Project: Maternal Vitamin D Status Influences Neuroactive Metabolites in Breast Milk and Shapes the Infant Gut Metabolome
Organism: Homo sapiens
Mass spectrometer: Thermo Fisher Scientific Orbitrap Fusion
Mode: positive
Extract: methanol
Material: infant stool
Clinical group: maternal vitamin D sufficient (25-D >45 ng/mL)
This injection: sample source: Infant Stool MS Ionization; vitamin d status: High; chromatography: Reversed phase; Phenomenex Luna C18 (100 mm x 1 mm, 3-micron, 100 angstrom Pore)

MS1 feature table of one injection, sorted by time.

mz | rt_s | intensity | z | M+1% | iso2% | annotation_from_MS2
171.149 | 888 | 4.0e5 | 1 | 11 | - |
589.301 | 892 | 1.9e6 | 1 | 36 | 8 |
587.286 | 895 | 2.7e5 | - | - | - | C33H39N4O6+
148.087 | 897 | 1.8e5 | - | - | - |
423.274 | 898 | 4.5e5 | 1 | 27 | 4 | C24H39O6+
259.169 | 898 | 2.4e5 | 2 | 28 | - |
470.228 | 902 | 4.4e5 | 1 | 28 | 5 |
186.956 | 905 | 4.0e5 | - | - | - |
535.035 | 912 | 2.0e5 | 1 | 28 | 15 |
451.305 | 912 | 3.2e5 | 1 | 29 | - | C26H43O6+
529.783 | 912 | 1.7e5 | 1 | 28 | - |
453.321 | 914 | 5.6e5 | 1 | 32 | 4 |
587.285 | 916 | 2.5e5 | 1 | 37 | 6 | C33H39N4O6+
609.327 | 923 | 9.3e5 | 1 | 40 | 9 |
423.274 | 923 | 1.8e5 | 1 | 28 | 4 | C24H39O6+
482.228 | 926 | 4.8e5 | 1 | 30 | - |
136.021 | 928 | 2.6e6 | - | - | - |
371.258 | 928 | 1.0e6 | 1 | 26 | 4 |
324.713 | 928 | 1.9e5 | 2 | 36 | - |
389.268 | 929 | 4.5e5 | 1 | 29 | 3 | C24H37O4+
407.279 | 931 | 5.8e5 | 1 | 28 | 4 | C24H39O5+
144.138 | 935 | 2.5e5 | 1 | 9 | - |
136.021 | 936 | 8.0e6 | - | - | - |
529.783 | 937 | 2.9e5 | 2 | 65 | - |
484.244 | 937 | 1.7e5 | 1 | 30 | - | C26H34N3O6+
136.021 | 940 | 1.1e7 | 1 | 7 | 4 |
568.329 | 940 | 2.1e5 | - | - | - |
467.336 | 940 | 2.0e5 | 1 | 32 | 3 |
136.021 | 945 | 8.3e6 | - | - | - |
136.022 | 946 | 6.9e6 | - | - | - |
403.248 | 948 | 2.4e5 | 1 | 29 | - | C24H35O5+
405.263 | 952 | 2.6e5 | 1 | 27 | - |
373.273 | 954 | 6.5e5 | 1 | 27 | 4 |
355.263 | 954 | 4.9e5 | 1 | 27 | 3 |
136.021 | 956 | 3.5e6 | - | - | - |
469.352 | 957 | 2.6e5 | 1 | 30 | 5 |
455.336 | 958 | 4.2e5 | 1 | 32 | - |
419.315 | 958 | 3.6e5 | 1 | 30 | 6 |
437.326 | 958 | 2.3e5 | 1 | 33 | - | C26H45O5+
407.278 | 960 | 3.5e6 | 1 | 23 | 3 |
485.267 | 960 | 3.5e5 | 1 | 28 | 5 |
136.022 | 961 | 2.4e6 | - | - | - |
250.112 | 961 | 3.8e5 | 1 | 12 | 5 |
337.198 | 962 | 2.2e5 | 1 | 16 | - |
389.268 | 963 | 8.2e5 | 1 | 27 | - | C24H37O4+
466.316 | 966 | 4.2e5 | 1 | 28 | 5 | C26H44NO6+
320.189 | 966 | 2.1e5 | 1 | 16 | 5 | C15H30NO4S+
612.373 | 967 | 2.7e5 | 1 | 38 | - |
538.337 | 968 | 5.4e5 | 1 | 33 | 6 | Glu-CA, C29H47NO8 [M+H]+
405.263 | 970 | 7.6e5 | 1 | 28 | 3 | 3a-7,12-diketo-cholanic-acid, C24H36O5 [M+H]+
607.312 | 970 | 4.4e5 | 1 | 39 | - | C33H43N4O7+
136.022 | 971 | 1.5e6 | - | - | - |
469.352 | 974 | 2.7e5 | 1 | 31 | 5 |
524.321 | 974 | 2.7e5 | 1 | 33 | 6 | C28H46NO8+
303.058 | 980 | 2.1e5 | 1 | 10 | - |
344.189 | 980 | 1.8e5 | 1 | 20 | - |
139.075 | 980 | 1.8e5 | 1 | 10 | - |
437.326 | 985 | 4.7e5 | 1 | 32 | 5 | C26H45O5+
526.356 | 985 | 1.8e5 | 1 | 34 | 6 |
355.263 | 988 | 4.4e5 | - | - | - |
435.310 | 988 | 2.7e5 | - | - | - |
373.273 | 990 | 2.1e6 | 1 | 25 | 3 |
391.284 | 990 | 7.0e5 | - | - | - | C24H39O4+
392.287 | 991 | 1.8e5 | - | - | - |
300.290 | 992 | 2.4e5 | - | - | - |
356.262 | 994 | 2.2e5 | 1 | 22 | 6 |
173.154 | 995 | 3.0e5 | 1 | 11 | - |
236.222 | 995 | 1.8e5 | 1 | 14 | - |
191.164 | 996 | 3.0e6 | 1 | 11 | 1 | C10H23O3+
213.146 | 996 | 1.9e6 | 1 | 10 | 1 |
466.316 | 996 | 3.4e5 | 1 | 29 | 5 | C26H44NO6+
115.112 | 996 | 3.2e5 | 1 | 7 | - | C7H15O+
290.081 | 996 | 1.7e5 | 1 | 9 | - |
552.334 | 997 | 1.0e6 | 1 | 36 | 6 | C30H50NO6S+
353.247 | 1004 | 9.3e5 | 1 | 27 | 3 | C24H33O2+
370.205 | 1004 | 4.8e5 | 1 | 22 | 2 |
389.268 | 1005 | 2.5e6 | 1 | 25 | 3 | C24H37O4+
371.258 | 1006 | 5.6e5 | 1 | 28 | 3 |
424.305 | 1007 | 4.6e5 | 1 | 28 | 5 |
255.119 | 1007 | 2.2e5 | 2 | 35 | - |
547.222 | 1007 | 2.0e5 | - | - | - |
407.278 | 1008 | 2.8e7 | 1 | 25 | 3 |
434.239 | 1008 | 2.5e5 | 2 | 57 | - |
429.261 | 1008 | 2.4e5 | 1 | 26 | 5 |
272.129 | 1008 | 2.1e5 | 2 | 32 | - |
452.337 | 1008 | 2.0e5 | - | - | - |
637.372 | 1009 | 1.7e5 | - | - | - |
302.305 | 1010 | 2.3e5 | 1 | 23 | - |
372.311 | 1010 | 2.0e5 | 1 | 25 | 6 | C21H42NO4+
332.262 | 1012 | 2.0e5 | 1 | 19 | 6 |
405.263 | 1017 | 1.2e7 | 1 | 24 | 3 |
387.253 | 1017 | 1.4e6 | 1 | 27 | 3 | C24H35O4+
422.290 | 1017 | 5.5e5 | 1 | 28 | 4 |
369.242 | 1017 | 5.1e5 | 1 | 26 | 3 |
250.608 | 1017 | 1.7e5 | 2 | 29 | - |
490.352 | 1021 | 3.6e5 | 1 | 31 | 6 | C29H48NO5+
433.331 | 1023 | 1.8e5 | 1 | 33 | 5 |
346.205 | 1025 | 3.5e5 | 1 | 21 | 5 | C17H32NO4S+
343.295 | 1026 | 1.2e6 | 1 | 21 | 2 | C19H39N2O3+
186.956 | 1026 | 4.3e5 | - | - | - |
431.315 | 1028 | 2.2e5 | 1 | 30 | 4 |
358.277 | 1032 | 1.7e5 | 1 | 21 | 5 | C20H40NO2S+
373.273 | 1033 | 1.4e6 | 1 | 25 | 3 |
409.294 | 1033 | 8.0e5 | 1 | 29 | 4 |
355.263 | 1033 | 3.2e5 | 1 | 26 | 3 |
555.352 | 1034 | 2.9e5 | 1 | 36 | 7 |
403.320 | 1037 | 2.2e5 | 1 | 28 | 5 | C26H43O3+
186.956 | 1042 | 4.6e5 | - | - | - |
181.122 | 1046 | 1.7e5 | 1 | 15 | - |
186.956 | 1046 | 4.6e5 | - | - | - |
186.956 | 1050 | 4.6e5 | 1 | 5 | - |
372.220 | 1050 | 2.8e5 | 1 | 21 | 5 |
424.342 | 1054 | 1.9e5 | - | - | - |
272.258 | 1055 | 1.6e6 | 1 | 16 | 1 |
394.306 | 1055 | 1.8e5 | 1 | 26 | 4 |
244.638 | 1059 | 1.8e5 | 2 | 31 | - |
373.273 | 1061 | 2.4e7 | 1 | 23 | 3 |
355.263 | 1061 | 9.3e6 | 1 | 23 | 3 |
391.283 | 1061 | 3.9e6 | 1 | 25 | 3 |
454.352 | 1062 | 2.2e5 | 1 | 32 | 6 |
371.257 | 1062 | 3.2e6 | 1 | 28 | 4 | C24H35O3+
389.268 | 1062 | 1.6e6 | 1 | 27 | - | C24H37O4+
426.321 | 1062 | 1.1e6 | 1 | 29 | 4 | cholic acid, C24H40O5 [M+NH4]+
407.279 | 1062 | 6.8e5 | 1 | 28 | - | C24H39O5+
353.248 | 1062 | 4.4e5 | 1 | 28 | - | C24H33O2+
424.305 | 1062 | 3.6e5 | 1 | 27 | - |
425.289 | 1062 | 2.0e5 | 1 | 24 | - |
158.154 | 1064 | 3.0e5 | - | - | - |
284.331 | 1066 | 6.8e5 | 1 | 20 | - |
400.342 | 1078 | 1.0e6 | 1 | 26 | 3 | CAR 16:0, C23H45NO4 [M+H]+
186.956 | 1079 | 4.4e5 | - | - | - |
186.956 | 1081 | 4.3e5 | - | - | - |
340.171 | 1086 | 1.8e5 | 2 | 41 | - |
370.205 | 1087 | 2.0e5 | - | - | - |
594.336 | 1090 | 3.2e5 | - | - | - |
593.332 | 1091 | 8.0e5 | - | - | - | C33H45N4O6+
186.956 | 1093 | 4.7e5 | - | - | - |
158.961 | 1093 | 4.4e5 | - | - | - |
426.358 | 1098 | 4.1e5 | 1 | 30 | 4 | CAR 18:1, C25H47NO4 [M+H]+
374.236 | 1105 | 1.7e5 | - | - | - |
186.956 | 1109 | 4.4e5 | - | - | - |
186.956 | 1124 | 4.5e5 | - | - | - |
556.362 | 1124 | 4.2e5 | 1 | 39 | 8 | C33H50NO6+
190.134 | 1127 | 1.9e5 | 1 | 13 | - |
209.154 | 1129 | 1.8e5 | 1 | 16 | - |
186.956 | 1133 | 4.6e5 | - | - | - |
371.326 | 1136 | 2.6e5 | 1 | 28 | 4 |
311.185 | 1138 | 2.3e5 | - | - | - |
400.251 | 1141 | 2.1e5 | 1 | 22 | 5 |
327.008 | 1145 | 9.3e5 | 1 | 10 | 99 |
331.002 | 1145 | 2.8e5 | 1 | 13 | 11 |
409.342 | 1149 | 1.9e5 | 1 | 27 | 4 | C24H45N2O3+
428.373 | 1154 | 3.4e5 | 1 | 30 | - |
362.272 | 1155 | 2.3e5 | - | - | - |
398.241 | 1156 | 6.5e5 | 1 | 24 | - |
376.259 | 1157 | 1.1e7 | 1 | 21 | 2 | C21H34N3O3+
393.285 | 1157 | 2.8e6 | 1 | 20 | - |
421.317 | 1157 | 7.7e5 | 1 | 24 | - |
182.009 | 1159 | 6.9e5 | - | - | - |
186.956 | 1170 | 4.3e5 | - | - | - |
186.956 | 1174 | 4.3e5 | - | - | - |
300.290 | 1175 | 4.2e5 | 1 | 22 | 2 | C18H38NO2+
426.261 | 1175 | 2.9e5 | 1 | 21 | 4 |
468.308 | 1178 | 3.7e5 | 1 | 25 | - | LPC 14:0, C22H46NO7P [M+H]+
385.342 | 1184 | 4.0e5 | 1 | 25 | 3 | C22H44N2O3 [M+H]+
186.956 | 1188 | 4.2e5 | - | - | - |
186.956 | 1192 | 4.1e5 | - | - | - |
198.185 | 1201 | 5.4e5 | 1 | 13 | - |
357.278 | 1208 | 7.9e6 | 1 | 23 | 3 |
375.289 | 1208 | 2.0e6 | 1 | 25 | 3 |
411.358 | 1220 | 2.5e5 | 1 | 31 | - |
244.227 | 1224 | 7.2e5 | 1 | 15 | 1 | N-lauroylethanolamine, C14H29NO2 [M+H]+
373.273 | 1238 | 5.3e5 | 1 | 27 | 3 |
440.277 | 1244 | 1.7e5 | - | - | - |
482.324 | 1248 | 2.0e5 | - | - | - |
394.277 | 1258 | 5.3e5 | 1 | 27 | 4 |
111.020 | 1266 | 2.6e5 | - | - | - |
139.988 | 1276 | 1.9e5 | - | - | - |
400.280 | 1278 | 2.6e5 | 1 | 23 | 3 |
454.292 | 1288 | 7.4e5 | 1 | 25 | 4 | LPE 16:0, C21H44NO7P [M+H]+
496.338 | 1293 | 3.6e6 | 1 | 21 | 4 | C24H51NO7P+
384.311 | 1300 | 1.7e5 | 1 | 25 | - | C22H42NO4+
139.988 | 1302 | 1.9e5 | - | - | - |
111.020 | 1303 | 2.6e5 | - | - | - |
111.020 | 1306 | 2.6e5 | - | - | - |
516.298 | 1314 | 1.8e5 | 1 | 31 | - |
454.292 | 1315 | 1.0e7 | 1 | 18 | 3 | LPE 16:0, C21H44NO7P [M+H]+
124.084 | 1319 | 1.9e5 | - | - | - |
496.339 | 1321 | 6.5e7 | 1 | 24 | 3 | LPC 16:0, C24H50NO7P [M+H]+
295.643 | 1321 | 3.1e5 | 2 | 59 | - |
524.299 | 1321 | 3.1e5 | - | - | - |
523.297 | 1321 | 2.2e5 | - | - | - |
496.360 | 1322 | 3.1e5 | - | - | - |
496.366 | 1322 | 2.0e5 | - | - | - |
518.321 | 1323 | 5.6e5 | 1 | 27 | - | LPC 16:0, C24H50NO7P [M+Na]+
298.144 | 1323 | 2.2e5 | - | - | - |
124.084 | 1323 | 2.0e5 | - | - | - |
297.147 | 1323 | 5.4e5 | 2 | 27 | - |
522.795 | 1323 | 3.2e5 | 1 | 26 | - |
496.329 | 1323 | 7.5e5 | - | - | - |
267.647 | 1324 | 2.0e5 | - | - | - |
158.961 | 1338 | 2.3e5 | - | - | - |
136.022 | 1339 | 1.7e5 | - | - | - |
267.172 | 1344 | 2.6e5 | - | - | - |
211.180 | 1352 | 1.8e5 | - | - | - |
480.308 | 1354 | 2.6e5 | 1 | 28 | - | LPE 18:1, C23H46NO7P [M+H]+
482.360 | 1360 | 2.3e5 | 1 | 31 | 5 | C24H53NO6P+
522.355 | 1363 | 5.5e5 | 1 | 31 | 6 | LPC 18:1, C26H52NO7P [M+H]+
438.297 | 1363 | 4.5e5 | 1 | 24 | 3 | LPE O-16:1, C21H44NO6P [M+H]+
235.169 | 1363 | 2.7e5 | 1 | 17 | - |
480.344 | 1365 | 2.0e5 | 1 | 27 | - |
546.272 | 1371 | 3.9e5 | 1 | 31 | 4 |
271.227 | 1377 | 1.8e5 | 1 | 21 | - | C16H31O3+
139.988 | 1384 | 2.1e5 | - | - | - |
111.020 | 1388 | 3.1e5 | - | - | - |
589.301 | 1392 | 2.6e5 | 1 | 42 | 9 |
510.355 | 1398 | 4.3e5 | - | - | - |
281.247 | 1404 | 2.9e5 | 1 | 21 | - | C18H33O2+
399.250 | 1410 | 3.9e5 | 1 | 21 | 3 | Tri(butoxyethyl)phosphate, C18H39O7P [M+H]+
373.322 | 1416 | 2.5e5 | - | - | - |
448.305 | 1416 | 2.1e5 | - | - | - | C26H42NO5+
591.317 | 1433 | 2.7e5 | 1 | 38 | - |
111.020 | 1436 | 3.1e5 | - | - | - |
139.988 | 1440 | 2.1e5 | - | - | - |
139.988 | 1443 | 2.2e5 | 1 | 5 | - |
494.324 | 1443 | 3.6e5 | 1 | 29 | 4 |
297.242 | 1448 | 1.2e6 | 1 | 20 | - | C18H33O3+
279.232 | 1448 | 1.0e6 | 1 | 18 | 2 |
524.370 | 1448 | 6.5e5 | 1 | 33 | - | C26H55NO7P+
319.224 | 1448 | 1.7e5 | 1 | 21 | - |
149.023 | 1452 | 2.3e5 | - | - | - |
279.159 | 1453 | 3.8e5 | 1 | 20 | - | C16H23O4+
139.988 | 1454 | 2.1e5 | - | - | - |
589.301 | 1462 | 2.4e5 | 1 | 38 | - |
111.020 | 1463 | 3.0e5 | - | - | - |
139.988 | 1465 | 2.2e5 | - | - | - |
516.299 | 1472 | 2.5e5 | 1 | 31 | 6 |
482.324 | 1473 | 4.9e5 | 1 | 28 | 4 |
283.263 | 1473 | 3.3e5 | 1 | 20 | 2 | C18H35O2+
524.370 | 1478 | 1.5e7 | 1 | 25 | 4 | LPC 18:0, C26H54NO7P [M+H]+
311.162 | 1478 | 2.8e5 | 2 | 30 | - |
283.263 | 1493 | 3.1e6 | 1 | 17 | 2 | C18H35O2+
265.253 | 1493 | 3.5e5 | 1 | 21 | - | C18H33O+
434.293 | 1503 | 4.5e5 | 1 | 26 | 5 |
111.020 | 1506 | 3.2e5 | - | - | - |
139.988 | 1513 | 1.9e5 | - | - | - |
357.279 | 1519 | 1.2e6 | 1 | 26 | 4 |
473.256 | 1519 | 4.0e5 | - | - | - |
111.020 | 1519 | 2.8e5 | - | - | - |
466.329 | 1521 | 3.2e5 | 1 | 25 | 3 | C23H48NO6P [M+H]+
375.289 | 1521 | 1.9e5 | 1 | 29 | - |
111.020 | 1523 | 2.5e5 | - | - | - |
299.258 | 1530 | 2.0e7 | 1 | 18 | 1 | C18H35O3+
597.508 | 1530 | 7.3e5 | 1 | 42 | 10 | C36H69O6+
219.119 | 1530 | 3.2e5 | 2 | 24 | - |
263.237 | 1531 | 2.4e5 | 1 | 19 | 2 |
281.247 | 1531 | 9.5e5 | 1 | 18 | 1 | C18H33O2+
321.240 | 1531 | 9.0e5 | 1 | 21 | 2 | C18H34NaO3+
619.489 | 1531 | 5.3e5 | 1 | 43 | 10 |
253.253 | 1531 | 4.5e5 | 1 | 20 | 2 | C17H33O+
316.284 | 1531 | 4.3e5 | 1 | 18 | 2 | C18H38NO3+
111.020 | 1535 | 1.9e5 | - | - | - |
111.020 | 1536 | 2.2e5 | - | - | - |
111.020 | 1545 | 2.7e5 | - | - | - |
139.988 | 1550 | 1.9e5 | - | - | - |
111.020 | 1552 | 2.8e5 | - | - | - |
111.020 | 1560 | 2.9e5 | - | - | - |
139.988 | 1565 | 1.9e5 | - | - | - |
111.020 | 1566 | 2.7e5 | - | - | - |
111.020 | 1568 | 3.1e5 | - | - | - |
300.290 | 1571 | 8.2e5 | 1 | 20 | - | Palmitoylethanolamide, C18H37NO2 [M+H]+
111.020 | 1576 | 3.0e5 | - | - | - |
139.988 | 1580 | 2.0e5 | - | - | - |
111.020 | 1596 | 3.1e5 | - | - | - |
111.020 | 1601 | 3.0e5 | - | - | - |
111.020 | 1604 | 2.9e5 | - | - | - |
326.305 | 1609 | 2.5e5 | 1 | 24 | - |
111.020 | 1610 | 3.0e5 | - | - | - |
111.020 | 1615 | 3.0e5 | - | - | - |
124.087 | 1615 | 1.8e5 | - | - | - | C6H10N3+
393.297 | 1617 | 3.1e5 | 1 | 27 | - |
111.020 | 1619 | 2.7e5 | - | - | - |
111.020 | 1625 | 2.9e5 | - | - | - |
144.982 | 1626 | 1.8e5 | - | - | - |
111.020 | 1633 | 2.9e5 | - | - | - |
564.268 | 1633 | 2.8e5 | - | - | - |
563.264 | 1636 | 7.2e5 | - | - | - |
282.136 | 1636 | 6.4e5 | 2 | 38 | - |
144.982 | 1644 | 2.0e5 | - | - | - |
136.022 | 1647 | 1.7e5 | - | - | - | C7H6NS+
124.087 | 1650 | 2.1e5 | - | - | - | C6H10N3+
144.982 | 1650 | 2.0e5 | - | - | - |
111.020 | 1654 | 2.5e5 | - | - | - |
111.020 | 1661 | 2.4e5 | - | - | - |
144.982 | 1665 | 2.1e5 | - | - | - |
124.087 | 1670 | 2.2e5 | - | - | - |
136.022 | 1673 | 1.7e5 | - | - | - | C7H6NS+
111.020 | 1681 | 2.0e5 | - | - | - |
136.022 | 1681 | 1.9e5 | - | - | - |
144.982 | 1683 | 2.1e5 | - | - | - |
111.020 | 1684 | 1.7e5 | - | - | - |
124.087 | 1685 | 2.2e5 | - | - | - |
144.982 | 1685 | 2.1e5 | - | - | - |
124.087 | 1689 | 2.1e5 | - | - | - |
124.087 | 1692 | 2.2e5 | - | - | - |
124.087 | 1698 | 2.3e5 | - | - | - |
111.020 | 1700 | 1.7e5 | - | - | - |
124.087 | 1700 | 2.2e5 | - | - | - |
124.087 | 1706 | 2.4e5 | - | - | - |
356.316 | 1708 | 4.3e5 | 1 | 24 | 3 | C21H41NO3 [M+H]+
136.022 | 1709 | 2.3e5 | - | - | - |
111.020 | 1715 | 1.8e5 | - | - | - |
601.485 | 1716 | 1.6e6 | 1 | 40 | 9 |
583.529 | 1716 | 6.8e5 | 1 | 44 | 10 | C36H71O5+
136.022 | 1716 | 2.9e5 | - | - | - | C7H6NS+
144.982 | 1716 | 2.3e5 | - | - | - |
124.087 | 1717 | 2.4e5 | - | - | - |
144.982 | 1720 | 2.4e5 | - | - | - |
124.087 | 1723 | 1.8e5 | - | - | - |
328.321 | 1724 | 8.8e5 | 1 | 24 | 2 |
124.087 | 1724 | 2.5e5 | - | - | - |
583.529 | 1729 | 5.5e5 | 1 | 43 | 10 | C36H71O5+
124.087 | 1729 | 1.8e5 | - | - | - |
124.087 | 1730 | 2.2e5 | - | - | - |
124.087 | 1736 | 2.8e5 | - | - | - | C6H10N3+
136.022 | 1743 | 3.4e5 | - | - | - | C7H6NS+
124.087 | 1743 | 2.6e5 | - | - | - | C6H10N3+
404.316 | 1746 | 2.6e5 | 1 | 28 | 4 |
370.332 | 1746 | 1.9e5 | 1 | 23 | 3 | C22H44NO3+
144.982 | 1748 | 2.3e5 | - | - | - |
124.087 | 1748 | 2.0e5 | - | - | - |
136.022 | 1757 | 1.8e5 | - | - | - |
583.529 | 1760 | 4.5e5 | 1 | 39 | 9 | C36H71O5+
136.022 | 1760 | 2.7e5 | - | - | - |
393.298 | 1763 | 4.4e5 | 1 | 26 | - |
605.511 | 1763 | 2.0e5 | 1 | 42 | 9 |
136.022 | 1768 | 3.8e5 | - | - | - | C7H6NS+
144.982 | 1769 | 1.9e5 | - | - | - |
583.529 | 1777 | 2.4e5 | 1 | 39 | 9 |
124.087 | 1778 | 3.0e5 | 1 | 8 | - |
144.982 | 1778 | 2.5e5 | - | - | - |
111.020 | 1778 | 2.0e5 | - | - | - |
124.087 | 1779 | 2.0e5 | - | - | - |
124.087 | 1785 | 2.1e5 | - | - | - |
136.022 | 1787 | 4.5e5 | - | - | - |
144.982 | 1787 | 2.3e5 | - | - | - |
111.020 | 1787 | 1.7e5 | - | - | - |
111.020 | 1789 | 2.0e5 | - | - | - |
124.087 | 1790 | 2.7e5 | - | - | - |
144.982 | 1791 | 2.2e5 | - | - | - |
111.020 | 1791 | 1.8e5 | - | - | - |
111.020 | 1792 | 1.8e5 | - | - | - |
111.020 | 1794 | 2.2e5 | - | - | - |
111.020 | 1797 | 2.1e5 | - | - | - |
111.020 | 1801 | 2.3e5 | - | - | - |
136.022 | 1803 | 3.8e5 | - | - | - |
136.022 | 1806 | 2.9e5 | - | - | - |
111.020 | 1808 | 2.7e5 | - | - | - |
124.087 | 1808 | 2.3e5 | - | - | - |
136.022 | 1810 | 2.9e5 | - | - | - |
111.020 | 1812 | 2.7e5 | - | - | - |
111.020 | 1818 | 1.9e5 | - | - | - |
136.022 | 1819 | 2.4e5 | - | - | - |
136.022 | 1824 | 2.2e5 | - | - | - |
111.020 | 1825 | 2.5e5 | - | - | - |
136.022 | 1829 | 2.1e5 | - | - | - |
601.486 | 1833 | 1.4e6 | - | - | - |
369.352 | 1833 | 5.0e5 | - | - | - | C27H45+
111.020 | 1834 | 2.0e5 | - | - | - |
111.020 | 1835 | 1.8e5 | - | - | - |
136.022 | 1838 | 2.0e5 | - | - | - |
602.489 | 1839 | 4.5e5 | - | - | - |
136.022 | 1840 | 2.1e5 | - | - | - |
111.020 | 1840 | 2.2e5 | - | - | - |
136.022 | 1843 | 1.8e5 | - | - | - |
111.020 | 1845 | 2.0e5 | - | - | - |
585.270 | 1845 | 3.4e5 | 1 | 38 | 9 |
136.022 | 1845 | 2.2e5 | - | - | - |
111.020 | 1850 | 2.6e5 | - | - | - |
111.020 | 1862 | 2.9e5 | - | - | - |
111.020 | 1864 | 2.3e5 | - | - | - |
111.020 | 1867 | 2.5e5 | - | - | - |
139.988 | 1869 | 1.9e5 | - | - | - |
601.486 | 1873 | 9.5e5 | 1 | 47 | 8 |
585.270 | 1873 | 4.8e5 | 1 | 39 | 7 |
568.427 | 1873 | 1.7e5 | 1 | 52 | 10 |
136.022 | 1874 | 3.9e5 | 1 | 7 | - | C7H6NS+
144.982 | 1874 | 2.1e5 | - | - | - |
111.020 | 1879 | 2.3e5 | - | - | - |
111.020 | 1879 | 2.8e5 | - | - | - |
111.020 | 1881 | 3.2e5 | - | - | - |
124.087 | 1882 | 2.2e5 | - | - | - |
601.486 | 1883 | 7.7e5 | 1 | 47 | 8 |
585.270 | 1883 | 3.8e5 | - | - | - |
584.262 | 1883 | 1.9e5 | - | - | - |
139.988 | 1883 | 1.7e5 | - | - | - |
124.087 | 1884 | 2.2e5 | - | - | - |
111.020 | 1889 | 3.4e5 | - | - | - |
136.022 | 1890 | 3.6e5 | 1 | 8 | 6 |
139.988 | 1890 | 2.0e5 | - | - | - |
